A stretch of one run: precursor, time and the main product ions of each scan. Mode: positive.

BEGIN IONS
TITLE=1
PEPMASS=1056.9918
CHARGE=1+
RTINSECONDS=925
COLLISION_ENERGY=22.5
88.112 100
101.867 2
548.800 2
968.894 2
END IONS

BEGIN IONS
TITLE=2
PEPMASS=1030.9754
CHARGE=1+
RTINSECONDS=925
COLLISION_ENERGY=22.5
88.112 100
109.951 2
178.146 2
204.043 2
217.772 2
279.861 2
299.750 3
351.917 3
421.974 3
END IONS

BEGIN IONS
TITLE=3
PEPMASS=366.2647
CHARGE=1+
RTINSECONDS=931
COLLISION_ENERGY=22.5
88.112 100
END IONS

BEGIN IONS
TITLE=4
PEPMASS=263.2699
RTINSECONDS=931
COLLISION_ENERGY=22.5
86.096 2
132.138 100
142.948 10
146.154 2
164.930 56
244.897 10
END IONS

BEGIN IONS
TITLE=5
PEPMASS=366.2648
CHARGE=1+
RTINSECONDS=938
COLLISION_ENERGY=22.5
88.112 100
END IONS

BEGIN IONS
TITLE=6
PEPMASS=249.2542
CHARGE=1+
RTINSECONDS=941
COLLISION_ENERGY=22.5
118.123 31
132.138 100
END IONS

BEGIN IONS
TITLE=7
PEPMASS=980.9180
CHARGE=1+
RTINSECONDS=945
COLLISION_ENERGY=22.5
81.070 100
95.085 85
101.000 37
107.086 54
109.101 79
135.117 53
137.132 47
243.095 44
408.735 63
490.320 56
612.088 52
637.949 47
719.784 62
751.090 51
END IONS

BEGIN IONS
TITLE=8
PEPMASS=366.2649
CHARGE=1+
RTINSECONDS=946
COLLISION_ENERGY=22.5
88.112 100
END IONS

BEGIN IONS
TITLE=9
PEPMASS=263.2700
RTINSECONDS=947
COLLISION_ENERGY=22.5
132.138 100
142.948 10
164.930 61
244.896 9
END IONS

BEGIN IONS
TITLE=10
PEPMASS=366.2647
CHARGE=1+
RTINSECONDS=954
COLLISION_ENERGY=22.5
88.112 100
END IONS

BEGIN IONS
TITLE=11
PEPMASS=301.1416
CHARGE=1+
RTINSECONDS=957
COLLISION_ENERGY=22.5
69.084 2
75.105 1
88.112 1
102.128 2
175.116 2
301.141 100
END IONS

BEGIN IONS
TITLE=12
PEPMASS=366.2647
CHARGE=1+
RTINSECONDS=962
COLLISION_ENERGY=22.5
88.112 100
END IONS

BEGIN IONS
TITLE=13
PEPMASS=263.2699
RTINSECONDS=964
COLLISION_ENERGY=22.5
132.138 100
142.948 10
146.154 2
164.930 58
244.896 9
END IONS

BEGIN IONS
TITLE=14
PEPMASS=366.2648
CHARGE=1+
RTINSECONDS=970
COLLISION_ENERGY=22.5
88.112 100
END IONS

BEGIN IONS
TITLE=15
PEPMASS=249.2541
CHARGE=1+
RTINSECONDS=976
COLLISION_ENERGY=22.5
118.123 34
132.138 100
END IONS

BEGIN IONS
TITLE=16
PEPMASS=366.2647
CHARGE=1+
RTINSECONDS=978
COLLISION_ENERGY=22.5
88.112 100
END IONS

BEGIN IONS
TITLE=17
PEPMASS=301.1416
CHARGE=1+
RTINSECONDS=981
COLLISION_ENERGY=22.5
88.112 3
98.063 1
102.127 2
149.121 2
161.106 1
164.160 1
268.978 1
301.141 100
END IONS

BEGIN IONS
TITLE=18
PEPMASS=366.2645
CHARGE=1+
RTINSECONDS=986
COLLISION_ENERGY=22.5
88.112 100
END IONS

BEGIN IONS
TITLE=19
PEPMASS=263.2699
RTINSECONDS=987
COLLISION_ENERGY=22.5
132.138 100
142.948 9
146.154 3
164.930 53
244.897 7
END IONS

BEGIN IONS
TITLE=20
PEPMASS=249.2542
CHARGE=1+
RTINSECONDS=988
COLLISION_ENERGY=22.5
118.123 29
132.138 100
END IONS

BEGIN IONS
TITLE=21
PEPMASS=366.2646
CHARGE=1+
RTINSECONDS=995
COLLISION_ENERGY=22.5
88.112 100
END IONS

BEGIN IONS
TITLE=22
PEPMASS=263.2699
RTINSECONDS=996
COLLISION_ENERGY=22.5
132.138 100
142.948 8
164.930 52
244.896 8
END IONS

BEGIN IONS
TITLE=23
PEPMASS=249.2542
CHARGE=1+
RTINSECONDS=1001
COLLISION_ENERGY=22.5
118.123 30
132.138 100
END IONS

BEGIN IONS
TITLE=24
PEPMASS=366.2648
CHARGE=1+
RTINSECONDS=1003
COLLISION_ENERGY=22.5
88.112 100
END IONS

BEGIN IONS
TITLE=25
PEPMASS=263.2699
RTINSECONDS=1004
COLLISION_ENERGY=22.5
132.138 100
142.948 6
146.154 2
164.930 40
244.896 6
END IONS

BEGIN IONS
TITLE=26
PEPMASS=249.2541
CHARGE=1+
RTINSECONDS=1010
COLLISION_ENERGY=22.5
118.123 31
132.138 100
249.253 3
END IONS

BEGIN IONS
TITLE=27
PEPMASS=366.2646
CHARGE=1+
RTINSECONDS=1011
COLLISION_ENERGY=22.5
88.112 100
END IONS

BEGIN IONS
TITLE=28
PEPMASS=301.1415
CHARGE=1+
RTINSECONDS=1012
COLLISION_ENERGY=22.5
88.112 2
101.966 1
102.128 3
125.085 1
131.825 1
301.141 100
END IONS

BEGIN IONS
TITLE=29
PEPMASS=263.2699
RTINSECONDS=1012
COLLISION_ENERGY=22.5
132.138 100
142.948 7
146.154 3
164.930 42
244.896 7
END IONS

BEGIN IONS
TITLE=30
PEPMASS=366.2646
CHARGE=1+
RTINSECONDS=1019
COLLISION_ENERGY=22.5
88.112 100
END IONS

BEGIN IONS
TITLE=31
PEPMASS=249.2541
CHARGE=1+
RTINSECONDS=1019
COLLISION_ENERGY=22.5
118.123 30
132.138 100
END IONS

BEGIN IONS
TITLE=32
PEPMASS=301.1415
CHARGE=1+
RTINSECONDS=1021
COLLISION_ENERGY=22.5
52.993 1
102.128 2
180.905 2
229.951 2
301.141 100
END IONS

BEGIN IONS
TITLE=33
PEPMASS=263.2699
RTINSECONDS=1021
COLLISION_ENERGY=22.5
132.138 100
142.948 8
164.930 49
244.896 6
END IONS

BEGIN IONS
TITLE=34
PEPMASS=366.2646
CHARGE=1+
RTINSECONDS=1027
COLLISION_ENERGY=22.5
88.112 100
END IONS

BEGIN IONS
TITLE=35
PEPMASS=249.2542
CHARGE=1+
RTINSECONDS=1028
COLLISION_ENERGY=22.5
118.123 32
132.138 100
END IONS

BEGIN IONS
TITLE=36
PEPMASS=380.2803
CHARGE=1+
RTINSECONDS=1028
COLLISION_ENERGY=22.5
102.128 100
END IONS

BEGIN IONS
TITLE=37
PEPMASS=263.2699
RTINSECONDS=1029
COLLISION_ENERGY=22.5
132.138 100
142.948 6
146.154 2
164.930 41
244.896 6
END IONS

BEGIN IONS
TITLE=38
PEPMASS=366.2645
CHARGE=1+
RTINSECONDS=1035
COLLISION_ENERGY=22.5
88.112 100
END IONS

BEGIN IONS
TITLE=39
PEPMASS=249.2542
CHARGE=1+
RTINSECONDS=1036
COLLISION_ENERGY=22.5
118.123 30
132.138 100
END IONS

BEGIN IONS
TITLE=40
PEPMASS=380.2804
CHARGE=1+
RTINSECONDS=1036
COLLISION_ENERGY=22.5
102.128 100
END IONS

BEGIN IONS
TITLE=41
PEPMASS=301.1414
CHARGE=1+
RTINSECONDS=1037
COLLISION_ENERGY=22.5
88.112 2
216.887 1
301.141 100
END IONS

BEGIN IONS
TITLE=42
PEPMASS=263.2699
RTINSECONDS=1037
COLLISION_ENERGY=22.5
132.138 100
142.948 8
146.154 2
164.930 41
244.896 7
END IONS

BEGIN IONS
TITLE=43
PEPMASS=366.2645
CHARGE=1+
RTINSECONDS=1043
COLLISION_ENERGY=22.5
88.112 100
END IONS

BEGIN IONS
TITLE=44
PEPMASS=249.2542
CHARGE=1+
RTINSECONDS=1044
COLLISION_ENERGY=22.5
118.123 30
132.138 100
END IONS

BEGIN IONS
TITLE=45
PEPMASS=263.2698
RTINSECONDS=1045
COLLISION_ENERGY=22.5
86.096 2
132.138 100
142.948 8
164.930 40
244.896 6
END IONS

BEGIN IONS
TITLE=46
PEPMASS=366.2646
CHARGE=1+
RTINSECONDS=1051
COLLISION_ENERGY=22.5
88.112 100
END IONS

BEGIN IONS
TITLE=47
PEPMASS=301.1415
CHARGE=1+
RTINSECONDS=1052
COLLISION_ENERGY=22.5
85.036 1
164.093 2
301.141 100
END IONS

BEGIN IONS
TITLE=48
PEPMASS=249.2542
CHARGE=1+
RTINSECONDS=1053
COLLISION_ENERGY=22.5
118.123 31
132.138 100
END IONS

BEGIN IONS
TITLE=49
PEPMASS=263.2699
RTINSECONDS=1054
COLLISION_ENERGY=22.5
132.138 100
142.948 6
146.154 2
164.930 36
244.896 6
END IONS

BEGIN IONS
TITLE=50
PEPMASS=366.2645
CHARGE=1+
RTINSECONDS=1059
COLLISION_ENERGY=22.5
88.112 100
END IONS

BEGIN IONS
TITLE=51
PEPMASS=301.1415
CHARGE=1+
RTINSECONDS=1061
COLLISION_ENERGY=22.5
62.911 1
64.895 1
68.937 1
70.040 1
88.112 2
102.039 1
180.905 2
283.999 2
301.141 100
END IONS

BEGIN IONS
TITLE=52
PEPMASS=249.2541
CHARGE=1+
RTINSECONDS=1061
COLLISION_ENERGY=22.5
118.123 31
132.138 100
END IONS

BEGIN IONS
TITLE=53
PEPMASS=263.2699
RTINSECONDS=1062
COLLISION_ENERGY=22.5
132.138 100
142.948 6
146.154 2
164.930 41
244.896 7
END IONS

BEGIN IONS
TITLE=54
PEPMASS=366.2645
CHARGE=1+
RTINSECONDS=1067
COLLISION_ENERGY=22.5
88.112 100
END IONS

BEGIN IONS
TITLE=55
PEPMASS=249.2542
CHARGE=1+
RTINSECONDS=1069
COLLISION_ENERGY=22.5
118.123 33
132.138 100
END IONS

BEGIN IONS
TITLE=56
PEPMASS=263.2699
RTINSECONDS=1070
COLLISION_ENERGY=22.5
132.138 100
142.948 5
146.154 2
164.930 34
244.896 5
END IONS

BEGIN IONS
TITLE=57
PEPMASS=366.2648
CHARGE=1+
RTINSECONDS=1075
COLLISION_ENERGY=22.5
88.112 100
91.234 2
END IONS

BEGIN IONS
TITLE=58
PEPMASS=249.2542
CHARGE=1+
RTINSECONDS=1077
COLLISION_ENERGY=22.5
118.086 2
118.123 29
132.138 100
END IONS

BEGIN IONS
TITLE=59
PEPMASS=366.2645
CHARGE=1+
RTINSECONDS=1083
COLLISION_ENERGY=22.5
88.112 100
91.236 3
END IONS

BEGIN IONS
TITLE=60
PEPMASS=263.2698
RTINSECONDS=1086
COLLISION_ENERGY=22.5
132.138 100
142.948 17
164.930 98
244.896 14
END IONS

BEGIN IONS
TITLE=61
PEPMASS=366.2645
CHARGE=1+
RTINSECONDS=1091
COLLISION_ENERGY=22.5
88.112 100
91.236 9
END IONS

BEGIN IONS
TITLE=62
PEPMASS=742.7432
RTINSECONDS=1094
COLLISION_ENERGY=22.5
94.909 5
103.075 5
153.083 5
325.092 5
408.819 6
426.827 7
510.767 59
528.777 98
546.786 100
END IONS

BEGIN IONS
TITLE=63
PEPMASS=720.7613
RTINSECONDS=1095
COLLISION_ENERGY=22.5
153.041 7
225.174 7
404.847 24
408.811 21
426.830 80
488.785 15
506.796 65
524.806 100
671.924 9
END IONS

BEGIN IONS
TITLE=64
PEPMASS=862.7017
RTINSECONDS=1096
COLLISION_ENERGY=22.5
171.806 18
181.954 17
198.018 19
198.113 20
266.965 17
384.717 17
550.758 81
568.766 94
612.710 25
648.737 93
666.745 100
END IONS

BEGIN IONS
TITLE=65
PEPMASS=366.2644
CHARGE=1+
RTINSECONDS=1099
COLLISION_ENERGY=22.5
88.112 100
91.233 2
END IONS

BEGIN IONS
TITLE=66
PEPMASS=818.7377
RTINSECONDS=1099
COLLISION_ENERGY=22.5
73.944 4
404.846 5
426.826 18
506.796 37
524.804 100
END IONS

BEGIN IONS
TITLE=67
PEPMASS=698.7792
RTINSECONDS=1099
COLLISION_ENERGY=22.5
284.890 2
306.678 2
386.839 13
404.847 100
502.825 10
END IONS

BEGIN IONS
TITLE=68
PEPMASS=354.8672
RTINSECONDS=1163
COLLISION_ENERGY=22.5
59.049 5
87.044 4
101.096 3
103.075 100
104.079 5
119.070 4
163.133 3
175.133 7
256.889 5
274.901 7
END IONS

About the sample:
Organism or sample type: Homo sapiens
Mass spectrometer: Thermo Q Exactive Orbitrap
Study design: Monophasic lipid extraction was characterised in HepG2 cancer cells. Cells were treated with a desaturase inhibitor for 24 h and compared with untreated controls to see changes in lipid families.
This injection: strain: HepG2; time: 24 h; method: Reversed phase; Acquity CSH C18 (100 x 2.1mm, 1.7um); material: HepG2 cells; treatment: desaturase inhibitor
Project: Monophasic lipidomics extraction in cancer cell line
